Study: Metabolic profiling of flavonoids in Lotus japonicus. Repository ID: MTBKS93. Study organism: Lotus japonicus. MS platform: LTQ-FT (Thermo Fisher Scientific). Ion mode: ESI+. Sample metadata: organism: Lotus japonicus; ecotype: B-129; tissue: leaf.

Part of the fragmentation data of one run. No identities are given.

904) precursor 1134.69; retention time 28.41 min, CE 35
(643.10 68.95); (643.17 86.67); (643.25 71.48); (643.39 81.54); (1114.55 89.45); (1115.31 71.44); (1115.92 100.00); (1116.05 73.24); (1116.67 96.92); (1116.80 90.67)

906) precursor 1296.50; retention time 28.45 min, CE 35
(1271.48 37.55); (1275.19 39.14); (1275.48 100.00); (1275.63 66.06); (1275.77 63.33); (1276.91 50.44); (1277.92 37.82); (1278.06 80.13); (1278.20 52.20); (1278.48 38.67)

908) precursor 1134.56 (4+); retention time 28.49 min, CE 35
(1269.91 29.35); (1270.20 27.71); (1275.49 26.73); (1275.77 25.76); (1278.06 47.44); (1278.35 56.54); (1280.63 30.13); (1283.92 43.75); (1286.20 100.00); (1286.49 86.04)

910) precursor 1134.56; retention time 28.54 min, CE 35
(471.44 53.52); (1101.30 55.66); (1104.05 54.44); (1109.17 89.65); (1111.05 57.81); (1111.17 100.00); (1112.05 71.24); (1116.42 73.00); (1116.68 60.35); (1118.05 53.03)

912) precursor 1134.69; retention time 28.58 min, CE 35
(643.03 60.01); (643.18 68.95); (643.32 64.31); (1109.17 62.40); (1111.80 95.17); (1114.30 60.55); (1116.05 100.00); (1117.80 84.62); (1118.68 61.52); (1119.17 69.73)

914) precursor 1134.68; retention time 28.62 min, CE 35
(643.17 91.94); (643.25 63.28); (1104.68 59.81); (1106.18 55.47); (1112.68 61.13); (1113.80 72.95); (1114.55 88.43); (1114.93 80.81); (1116.17 82.03); (1116.30 100.00)

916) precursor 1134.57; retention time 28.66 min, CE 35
(642.96 55.62); (643.17 73.83); (643.25 90.33); (1105.92 66.50); (1111.05 99.80); (1111.30 90.58); (1111.55 100.00); (1111.80 57.42); (1114.92 62.89); (1116.04 79.54)

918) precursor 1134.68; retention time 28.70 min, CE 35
(643.25 78.47); (1095.54 75.98); (1104.17 100.00); (1109.17 90.67); (1111.05 72.95); (1111.30 75.10); (1111.68 76.12); (1113.30 96.53); (1116.30 68.07); (1119.30 67.33)

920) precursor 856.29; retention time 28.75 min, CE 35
(327.04 2.04); (424.18 16.48); (424.18 100.00); (425.18 7.26); (425.19 42.24); (433.11 6.00); (434.12 4.88); (504.68 2.05); (756.32 2.07)

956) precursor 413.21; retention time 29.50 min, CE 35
(128.48 7.32); (133.84 6.82); (161.86 7.75); (199.86 6.77); (223.52 7.92); (329.16 7.66); (357.15 100.00); (358.16 18.36); (386.14 6.95); (395.20 24.15)

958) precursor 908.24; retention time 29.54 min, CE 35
(254.06 2.45); (381.09 9.58); (381.60 3.24); (476.14 22.22); (477.14 3.30); (705.16 4.04); (762.19 100.00); (763.19 36.01); (851.22 12.33); (852.23 3.79)

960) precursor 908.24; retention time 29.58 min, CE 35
(254.06 2.24); (381.09 9.63); (381.60 3.11); (476.14 26.42); (477.14 4.05); (705.16 4.52); (762.19 100.00); (763.19 34.55); (851.22 11.99); (852.23 3.60)
